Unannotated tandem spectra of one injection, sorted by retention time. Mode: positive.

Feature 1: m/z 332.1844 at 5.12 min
strong (>30%): 332.1835 296.3307
medium (5-30%): 212.1283 194.1182
weak (<5%): 242.9183 214.1344 134.0618 90.8668

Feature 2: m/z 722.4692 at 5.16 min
strong (>30%): 722.4721 167.9799
medium (5-30%): 423.1872 415.2197 401.2064 185.9905 124.9374
weak (<5%): 631.5181 466.2278 451.7167 411.4820 301.2113 247.8102

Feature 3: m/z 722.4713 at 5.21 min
strong (>30%): 722.4720
medium (5-30%): 466.2328 423.1916 401.2073 301.2107 167.9798 124.9376
weak (<5%): 621.6193 540.9681 537.4899 437.2041 415.2237 185.9907 176.9921

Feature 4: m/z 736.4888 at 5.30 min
strong (>30%): 736.4888
medium (5-30%): 466.2305 423.1883 401.2062 185.9900 181.9955 167.9800 124.9376
weak (<5%): 693.4495 679.4268 551.5043 459.6945 315.2266 142.9489

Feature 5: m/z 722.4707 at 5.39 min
strong (>30%): 722.4720 167.9799
medium (5-30%): 466.2298 423.1868 415.2226 401.2065 301.2104 185.9902 124.9377
weak (<5%): 679.4305 480.2477 287.1959 226.0217 176.9931

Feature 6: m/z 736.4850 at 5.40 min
strong (>30%): 736.4876 167.9798
medium (5-30%): 466.2326 429.2368 423.1911 401.2064 185.9905 181.9957 124.9380
weak (<5%): 679.4317 551.5096 315.2275 176.9924 142.9488

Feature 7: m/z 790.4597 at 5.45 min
strong (>30%): 722.4721
medium (5-30%): 401.2062 185.9901 167.9798
weak (<5%): 749.2580 523.4667 466.2270 423.1894 415.2227 301.2094 184.0739 176.9932 124.9377 89.0599

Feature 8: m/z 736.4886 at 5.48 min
strong (>30%): 736.4874
medium (5-30%): 466.2310 429.2401 423.1896 401.2065 185.9903 181.9956 167.9800 124.9377
weak (<5%): 693.4478 679.4288 315.2275 176.9924 142.9484

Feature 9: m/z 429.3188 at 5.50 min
strong (>30%): 429.3198 388.2464
medium (5-30%): 276.1209 194.1182
weak (<5%): 314.3124 212.1279 176.1070 167.1070 153.0836

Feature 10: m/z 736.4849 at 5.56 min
strong (>30%): 736.4875
medium (5-30%): 466.2307 429.2389 423.1897 401.2073 315.2278 185.9902 181.9957 167.9799 124.9377
weak (<5%): 693.4447 679.4311 451.2217 176.9927

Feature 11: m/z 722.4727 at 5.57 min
strong (>30%): 722.4721 167.9799
medium (5-30%): 466.2316 423.1870 415.2237 401.2070 301.2111 185.9906 124.9377
weak (<5%): 679.4295 480.2458 437.2052 226.0219 176.9919

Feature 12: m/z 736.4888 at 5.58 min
strong (>30%): 736.4877
medium (5-30%): 466.2302 423.1886 401.2068 185.9901 181.9954 167.9799 124.9375
weak (<5%): 693.4445 679.4322 494.2639 437.2038 429.2373 315.2268

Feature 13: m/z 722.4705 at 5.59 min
strong (>30%): 722.4722
medium (5-30%): 466.2301 423.1889 415.2248 401.2065 301.2119 185.9904 167.9799 124.9376
weak (<5%): 679.4293 480.2479 437.2063 287.1963 176.9924

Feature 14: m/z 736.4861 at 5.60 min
strong (>30%): 736.4869
medium (5-30%): 466.2310 423.1885 401.2074 185.9904 181.9956 167.9798 124.9375
weak (<5%): 679.4263 451.2209 429.2386 415.2232 315.2266 176.9926

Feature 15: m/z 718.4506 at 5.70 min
strong (>30%): 718.4521
medium (5-30%): 658.4312 546.3029 486.2815 195.0030
weak (<5%): 606.3181 598.4076 563.5079 467.5165

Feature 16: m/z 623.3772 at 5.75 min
strong (>30%): 623.3782 239.0916
medium (5-30%): 409.2667 391.2637 313.1649 257.1023 221.0814 193.0863
weak (<5%): 397.9011 395.2067 345.4036 279.1343 257.1314 105.0810

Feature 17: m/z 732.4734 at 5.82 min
strong (>30%): 732.4688 195.0031
medium (5-30%): 672.4448 560.3193 538.4929 306.1697 288.1598 260.1641 242.1543 233.1533 95.0856
weak (<5%): 500.3026 261.1499 196.0068

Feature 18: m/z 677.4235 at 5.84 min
strong (>30%): 677.4233
medium (5-30%): 617.4009 505.2757
weak (<5%): 496.8129 393.1531 361.2418 215.0716 92.8901 89.9027

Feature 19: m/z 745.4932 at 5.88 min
strong (>30%): 745.4885 195.0031
medium (5-30%): 685.4758 551.5064 277.1545 81.0701
weak (<5%): 663.4908 379.2237 337.1818 330.9832 297.8669 295.1635 231.1514 121.8713

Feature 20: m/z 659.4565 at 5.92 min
strong (>30%): 659.4553 599.4407
medium (5-30%): 577.4585 487.3154 465.3345 443.3228 381.2767 353.2080 335.2709 269.1497 223.1444
weak (<5%): 547.3333 275.1492 139.1233

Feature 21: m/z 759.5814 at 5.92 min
strong (>30%): 759.5779
medium (5-30%): 647.4505 535.3216 195.0027
weak (<5%): 703.9816 402.8943 398.9896 311.9893 232.1372 184.0729 93.9116

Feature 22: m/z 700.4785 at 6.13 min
strong (>30%): 700.4772
medium (5-30%): 640.4558 528.3298 320.1493 274.1440 256.1331 164.0086 120.9662
weak (<5%): 559.4692 537.4879 416.2050 302.1387 246.1489 228.1388

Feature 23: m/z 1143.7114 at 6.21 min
strong (>30%): 1143.7117 219.1747
medium (5-30%): 203.1438 163.1124
weak (<5%): 865.5318 845.4991

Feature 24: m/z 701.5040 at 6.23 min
strong (>30%): 701.5073
medium (5-30%): 589.3840 538.4901 459.3181 376.1734 375.1911 164.0085 120.9661
weak (<5%): 658.4543 560.4741 487.3145 460.3038 431.2537 351.8608

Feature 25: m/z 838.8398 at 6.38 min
strong (>30%): 362.9271 226.9517 158.9641
medium (5-30%): 430.9129 90.9764
weak (<5%): 460.2210 458.8514 416.7667 407.4509 303.1071 285.2527 250.7328 234.8334 95.9653

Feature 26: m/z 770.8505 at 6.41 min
strong (>30%): 226.9518 158.9642 90.9766
medium (5-30%): 430.9147 362.9251
weak (<5%): 101.1156

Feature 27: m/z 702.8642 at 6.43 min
strong (>30%): 226.9520 158.9643 90.9767
medium (5-30%): 362.9265
weak (<5%): 430.9134 294.9393 291.1738

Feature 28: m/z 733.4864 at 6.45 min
strong (>30%): 733.4874 297.0965 279.0864
medium (5-30%): 673.4615 561.3373 261.0758 251.0922 237.0751 233.0809 215.0707 205.0866 195.0034 189.0915 187.0755

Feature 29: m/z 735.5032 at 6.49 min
strong (>30%): 735.5036 257.1022 239.0914 211.0972 193.0865
medium (5-30%): 731.7687 518.6213 455.4190 452.6946 314.1419 281.0896 270.1688 266.7434 221.0812

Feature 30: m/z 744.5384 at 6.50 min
strong (>30%): 744.5381
medium (5-30%): 684.5211 632.4113 572.3927
weak (<5%): 520.2889 460.2702 348.1406 308.1494 305.1710 290.1402 244.1347 234.1496 207.1377 153.8981

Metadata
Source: Bacillus subtilis
MS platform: Q Exactive
Study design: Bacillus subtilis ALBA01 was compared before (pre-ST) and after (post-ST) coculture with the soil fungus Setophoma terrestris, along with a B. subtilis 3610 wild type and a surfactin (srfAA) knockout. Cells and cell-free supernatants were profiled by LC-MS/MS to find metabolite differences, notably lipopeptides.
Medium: LB
Dataset: Bacilus subtilis fungus interaction II
